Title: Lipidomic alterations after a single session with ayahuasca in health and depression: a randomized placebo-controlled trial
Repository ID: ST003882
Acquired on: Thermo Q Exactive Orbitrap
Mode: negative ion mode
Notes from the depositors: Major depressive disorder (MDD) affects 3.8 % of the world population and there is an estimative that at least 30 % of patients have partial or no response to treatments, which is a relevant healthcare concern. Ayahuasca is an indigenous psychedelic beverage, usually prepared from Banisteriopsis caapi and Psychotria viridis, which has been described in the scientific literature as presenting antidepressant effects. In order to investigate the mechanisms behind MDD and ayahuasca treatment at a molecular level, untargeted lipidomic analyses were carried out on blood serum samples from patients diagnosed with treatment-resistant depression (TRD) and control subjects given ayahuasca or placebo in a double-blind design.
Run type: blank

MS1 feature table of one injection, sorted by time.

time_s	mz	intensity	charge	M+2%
116	283.1552	6.2e4	-	-
117	112.0016	1.1e5	-	-
117	123.0564	7.6e4	-	-
117	390.2941	6.7e4	-	-
117	167.0713	6.6e4	-	-
117	116.0798	6.4e4	-	-
117	456.8431	6.2e4	-	-
118	141.0606	1.8e5	-	-
118	398.9274	6.4e4	-	-
119	283.0286	2.5e5	-	-
119	219.0072	1.8e5	-	-
119	236.9923	1.5e5	-	-
119	352.9288	1.2e5	-	-
119	301.1296	1.0e5	-	-
119	218.9634	1.0e5	-	-
119	387.2025	8.2e4	-	-
119	218.9990	6.1e4	-	-
119	375.2026	6.1e4	-	-
119	172.9499	8.3e4	-	-
121	173.0455	6.8e4	-	-
122	140.9736	1.3e5	-	-
122	247.1703	1.1e5	-	-
122	392.8508	6.7e4	-	-
125	801.4761	3.1e5	1	-
125	172.9655	9.4e4	-	-
127	334.9929	9.4e4	-	-
127	343.1761	6.2e4	-	-
128	537.3469	1.1e5	-	-
129	294.9426	9.1e4	-	-
129	172.9502	8.1e4	-	-
129	243.1601	7.5e4	-	-
129	113.0245	6.4e4	-	-
129	154.9952	6.3e4	-	-
129	223.7983	6.2e4	-	-
129	573.8052	6.1e4	-	-
131	345.1554	6.8e4	-	-
131	142.0121	9.3e4	-	-
131	117.0194	8.1e4	-	-
131	202.0263	6.5e4	-	-
131	394.9027	6.1e4	-	-
132	227.0925	6.7e4	-	-
132	371.1704	6.4e4	-	-
132	412.8242	6.2e4	-	-
133	258.9162	6.1e4	-	-
134	508.8127	1.2e5	-	-
134	145.0870	7.6e4	-	-
134	415.2336	6.7e4	-	-
135	141.0628	1.4e5	-	-
136	129.0194	1.0e5	-	-
136	125.9002	1.0e5	-	-
136	396.1462	8.4e4	-	-
136	239.0957	6.5e4	-	-
136	116.9286	6.3e4	-	-
136	415.8869	6.9e4	-	-
137	141.0610	1.5e5	-	-
137	172.9500	8.9e4	-	-
137	229.1081	6.3e4	-	-
138	248.0800	8.6e4	-	-
138	408.8792	6.5e4	-	-
139	493.3386	7.4e4	-	-
139	410.1620	6.4e4	-	-
139	139.0766	6.0e4	-	-
140	589.3385	6.1e4	-	-
141	255.1603	6.9e4	-	-
141	165.0556	6.6e4	-	-
142	654.8084	9.7e4	-	-
142	375.1661	7.4e4	-	-
143	301.1294	6.7e4	-	-
143	357.9747	6.4e4	-	-
145	290.8836	6.1e4	-	-
145	329.1606	7.9e4	-	-
146	140.9737	1.1e5	-	-
147	350.8501	6.5e4	-	-
148	435.8609	1.5e5	-	-
148	253.1445	7.4e4	-	-
148	392.8510	6.5e4	-	-
148	303.1449	6.3e4	-	-
148	327.2542	6.1e4	-	-
150	235.9210	8.1e4	-	-
151	140.9721	1.5e5	-	-
152	172.9513	6.7e4	-	-
152	155.0082	6.0e4	-	-
154	141.0116	3.0e5	-	-
154	175.9542	6.7e4	-	-
155	372.8652	1.6e5	-	-
156	165.0192	7.7e4	-	-
156	172.9657	9.1e4	-	-
156	283.1917	6.6e4	-	-
157	550.7687	6.7e4	-	-
158	125.9000	7.9e4	-	-
158	374.9490	7.1e4	-	-
158	146.9184	6.2e4	-	-
159	448.8462	1.1e5	-	-
159	116.0798	6.5e4	-	-
160	146.9598	1.3e5	-	-
160	163.0401	8.9e4	-	-
160	290.8836	7.4e4	-	-
160	136.0166	7.0e4	-	-
160	573.8050	7.0e4	-	-
161	332.8840	1.4e5	-	-
162	310.9566	7.0e4	-	-
162	474.9083	6.2e4	-	-
162	141.0627	1.1e5	-	-
162	259.1552	6.8e4	-	-
162	193.0870	6.3e4	-	-
163	249.1496	6.7e4	-	-
163	376.9439	6.4e4	-	-
163	382.9415	6.4e4	-	-
165	205.1597	3.5e5	-	-
165	141.0112	2.9e5	-	-
165	146.9599	1.2e5	-	-
165	215.1653	7.4e4	-	-
166	223.7982	7.5e4	-	-
166	431.3014	6.7e4	-	-
168	452.2943	8.3e4	-	-
170	294.8883	2.4e5	-	-
170	572.8055	1.7e5	-	-
171	430.8356	1.9e5	1	-
171	357.1919	7.0e4	-	-
171	494.8281	1.1e5	-	-
171	474.9080	6.5e4	-	-
171	154.9952	6.5e4	-	-
172	141.0117	2.6e5	-	-
173	131.0350	8.4e4	-	-
173	360.8791	6.5e4	-	-
173	452.8730	9.7e4	1	-
173	470.8282	9.4e4	-	-
174	392.8509	6.4e4	-	-
175	140.9721	1.4e5	-	-
175	303.1452	6.1e4	-	-
176	141.0115	2.6e5	-	-
176	436.8583	9.1e4	-	-
177	300.9122	9.4e4	-	-
177	172.9500	8.4e4	-	-
177	628.7462	7.3e4	-	-
177	327.1449	7.2e4	-	-
177	116.0798	6.4e4	-	-
177	331.1764	6.1e4	-	-
177	131.0615	6.9e4	-	-
177	280.2363	6.4e4	-	-
178	125.9002	1.0e5	-	-
179	155.0083	6.2e4	-	-
179	352.8571	8.1e4	-	-
179	183.0047	6.8e4	-	-
182	350.8501	8.0e4	-	-
182	172.9500	7.9e4	-	-
183	141.0114	2.8e5	-	-
183	293.9455	1.1e5	-	-
183	412.8246	6.8e4	-	-
183	167.0713	6.4e4	-	-
184	355.0107	9.7e4	-	-
184	403.1970	8.1e4	-	-
184	431.2285	6.8e4	-	-
185	274.8796	9.0e4	-	-
185	275.9712	7.6e4	-	-
185	357.9746	6.3e4	-	-
185	509.8123	6.1e4	-	-
185	433.9552	1.8e5	-	-
185	155.1077	8.6e4	-	-
185	382.9414	7.4e4	-	-
185	258.9163	7.3e4	-	-
185	367.8857	6.9e4	-	-
185	253.1445	6.5e4	-	-
186	406.9361	1.2e5	-	-
188	347.1714	2.2e5	-	-
188	348.2754	1.3e5	-	-
188	216.9886	8.2e4	-	-
188	231.0874	7.5e4	-	-
188	125.8998	1.3e5	-	-
188	172.9501	7.9e4	-	-
188	149.0094	7.3e4	-	-
189	469.8854	3.1e5	-	-
189	337.1428	2.1e5	-	-
189	146.9599	1.3e5	-	-
189	339.1399	1.0e5	-	-
190	214.9685	6.4e4	-	-
190	572.8768	6.2e4	-	-
192	279.9180	1.1e5	-	-
192	243.1601	8.1e4	-	-
192	229.1081	8.0e4	-	-
193	141.0113	2.6e5	-	-
193	393.9042	1.8e5	-	-
193	550.8397	1.1e5	-	-
193	313.1654	9.0e4	-	-
193	257.1031	7.2e4	-	-
193	142.9751	7.0e4	-	-
193	295.9203	2.3e5	-	-
193	470.8852	9.8e4	-	-
193	358.9515	8.1e4	-	-
193	410.1624	6.2e4	-	-
194	365.8886	1.5e5	-	-
194	147.0134	7.1e4	-	-
196	146.9720	1.4e5	-	-
196	172.9657	7.6e4	-	-
196	172.1061	6.4e4	-	-
196	442.8666	1.8e5	-	-
197	216.9197	1.9e5	-	-
197	140.9735	1.1e5	-	-
197	125.9002	9.8e4	-	-
197	213.1136	8.3e4	-	-
197	299.0426	7.2e4	-	-
197	141.0261	6.3e4	-	-
198	229.1444	7.8e4	-	-
198	171.0663	7.2e4	-	-
198	696.9879	6.3e4	-	-
199	390.9138	2.5e5	-	-
199	219.9991	1.1e5	-	-
199	211.9314	9.7e4	-	-
199	524.9825	8.3e4	-	-
199	540.3215	7.3e4	-	-
199	494.8987	6.3e4	-	-
199	251.1483	6.9e4	-	-
199	259.1553	6.3e4	-	-
200	426.8530	7.4e4	-	-
200	225.1134	7.4e4	-	-
200	245.1032	6.5e4	-	-
201	241.1445	8.8e4	-	-
201	123.0565	8.3e4	-	-
201	255.1237	8.1e4	-	-
201	459.2600	7.4e4	-	-
201	460.9885	6.3e4	-	-
202	375.9957	3.4e5	-	-
202	302.9991	1.6e5	-	-
202	290.9060	1.3e5	-	-
202	376.9440	7.2e4	-	-
202	127.0765	6.7e4	-	-
202	371.1706	6.6e4	-	-
202	216.9943	3.7e5	-	-
202	174.9924	2.9e5	-	-
202	330.8927	2.3e5	-	-
202	408.8696	1.6e5	-	-
202	301.0107	1.3e5	-	-
202	146.9598	1.0e5	-	-
202	472.9170	1.0e5	-	-
202	345.1554	7.8e4	-	-
203	217.0205	1.2e5	-	-
203	353.9290	8.1e4	-	-
203	510.9179	7.4e4	-	-
203	375.1660	6.7e4	-	-
204	314.9805	2.3e5	-	-
204	457.9985	1.2e5	-	-
204	309.0319	8.4e4	-	-
204	352.8572	7.6e4	-	-
205	365.0314	3.0e5	-	-
205	538.9984	2.4e5	-	-
205	141.0114	2.3e5	-	-
205	203.9908	2.0e5	-	-
205	330.9470	1.9e5	-	-
205	217.0171	1.9e5	-	-
205	279.9181	1.7e5	-	-
205	614.9846	1.7e5	-	-
205	412.9503	1.3e5	-	-
205	478.9839	8.1e4	-	-
205	184.0103	7.8e4	-	-
205	315.9350	6.6e4	-	-
205	389.1817	6.4e4	-	-
205	284.0301	3.8e5	-	-
205	394.9813	3.7e5	1	41
205	343.0370	3.6e5	1	25
205	360.9767	3.3e5	-	-
205	400.9982	2.5e5	1	29
205	271.9255	1.1e5	-	-
205	159.0149	9.3e4	-	-
205	401.2180	9.0e4	-	-
205	412.9375	7.7e4	-	-
205	139.0231	7.0e4	-	-
205	223.0274	6.3e4	-	-
206	318.9951	3.9e5	1	-
206	379.0038	3.6e5	-	-
206	287.9115	3.6e5	-	-
206	476.9846	2.9e5	-	-
206	176.9809	2.1e5	-	-
206	269.0131	2.0e5	-	-
206	380.0053	1.6e5	-	-
206	222.9765	1.4e5	-	-
206	270.8986	1.4e5	-	-
206	274.9621	1.3e5	-	-
206	434.9321	1.2e5	-	-
206	568.9480	1.1e5	-	-
206	425.0402	9.6e4	-	-
206	188.9719	9.0e4	-	-
206	599.0070	8.7e4	-	-
206	206.9804	8.7e4	-	-
206	414.8728	8.2e4	-	-
206	357.1919	7.8e4	-	-
206	212.9284	7.5e4	-	-
206	334.9701	6.5e4	-	-
206	165.0409	6.1e4	-	-
207	285.0262	3.7e5	-	-
207	224.9928	1.9e5	-	-
207	442.0200	1.1e5	-	-
208	216.9889	2.1e5	-	-
208	517.0036	2.0e5	-	-
208	157.0355	1.4e5	-	-
208	501.0265	1.0e5	-	-
208	363.0078	8.5e4	-	-
208	468.8368	8.4e4	-	-
208	285.0332	7.9e4	-	-
208	319.0339	7.3e4	-	-
208	366.8859	3.4e5	-	-
208	412.8952	2.2e5	-	-
208	336.9518	2.1e5	-	-
208	217.0878	2.1e5	-	-
208	378.9850	1.5e5	-	-
208	442.9797	1.3e5	-	-
208	428.9150	1.2e5	-	-
208	216.9859	1.2e5	-	-
208	279.0393	1.0e5	-	-
208	188.0052	8.5e4	-	-
208	186.1137	8.1e4	-	-
208	201.1018	8.1e4	-	-
208	492.9610	7.2e4	-	-
208	280.2362	6.8e4	-	-
208	251.1484	6.6e4	-	-
209	441.0179	3.7e5	-	-
209	314.9157	3.0e5	1	-
209	532.9813	2.3e5	-	-
209	178.9783	1.0e5	-	-
210	344.9989	2.4e5	-	-
210	203.9827	1.5e5	-	-
210	221.9994	1.4e5	-	-
210	477.9861	1.2e5	-	-
210	392.8927	1.1e5	-	-
210	225.1135	8.0e4	-	-
210	216.9168	2.1e5	-	-
211	256.9194	1.5e5	-	-
211	401.2180	9.8e4	-	-
211	241.1446	7.8e4	-	-
211	431.2283	7.7e4	-	-
211	225.7956	7.0e4	-	-
212	194.9557	2.4e5	-	-
212	125.8998	1.0e5	-	-
212	351.2205	7.4e4	-	-
213	201.0157	1.4e5	-	-
213	418.9546	9.6e4	-	-
213	316.9125	8.6e4	-	-
213	194.9817	7.8e4	-	-
213	357.9746	7.1e4	-	-
213	230.9344	6.1e4	-	-
213	141.0115	2.7e5	-	-
213	236.9531	1.5e5	-	-
213	412.8740	1.3e5	-	-
213	194.9281	1.2e5	-	-
213	146.9598	1.0e5	-	-
213	274.8793	7.1e4	-	-
213	493.3386	6.7e4	-	-
214	171.0664	6.9e4	-	-
215	218.0426	6.4e4	-	-
216	285.2072	7.8e4	-	-
216	189.9795	7.4e4	-	-
216	427.0021	6.6e4	-	-
216	301.0777	6.3e4	-	-
216	547.8628	1.1e5	-	-
217	217.0902	1.5e5	-	-
217	490.8734	1.1e5	-	-
217	523.0208	9.0e4	-	-
217	283.1915	7.0e4	-	-
218	268.9015	2.8e5	-	-
218	264.9462	2.1e5	-	-
218	550.8401	8.6e4	-	-
219	221.8004	1.0e5	-	-
219	519.2795	8.2e4	-	-
219	257.1759	6.4e4	-	-
219	494.8282	7.1e4	-	-
219	231.0872	6.7e4	-	-
219	354.9254	6.4e4	-	-
220	348.8756	2.5e5	-	-
220	237.9504	1.1e5	-	-
220	127.8973	7.7e4	-	-
220	165.0409	6.5e4	-	-
220	337.2364	6.1e4	-	-
221	334.8967	3.1e5	-	-
221	146.9594	1.1e5	-	-
221	201.0372	1.0e5	-	-
221	444.8637	8.4e4	-	-
221	149.0094	7.6e4	-	-
221	415.2338	6.5e4	-	-
221	279.0393	6.5e4	-	-
221	303.1817	6.4e4	-	-
221	373.8976	3.0e5	-	-
222	139.0230	8.8e4	-	-
222	452.8737	6.8e4	-	-
223	186.1137	6.3e4	-	-
224	141.0113	2.5e5	-	-
224	141.0626	1.2e5	-	-
224	225.7958	7.4e4	-	-
224	444.2623	6.8e4	-	-
224	217.1081	6.7e4	-	-
225	300.0810	9.6e4	-	-
225	267.2330	7.9e4	-	-
225	298.1567	6.2e4	-	-
226	543.2970	8.9e4	-	-
226	172.9502	7.0e4	-	-
227	190.8946	1.7e5	-	-
227	235.9209	7.3e4	-	-
227	371.1700	6.7e4	-	-
227	378.0588	6.4e4	-	-
228	336.8938	1.6e5	-	-
228	146.9599	1.2e5	-	-
228	363.2028	7.2e4	-	-
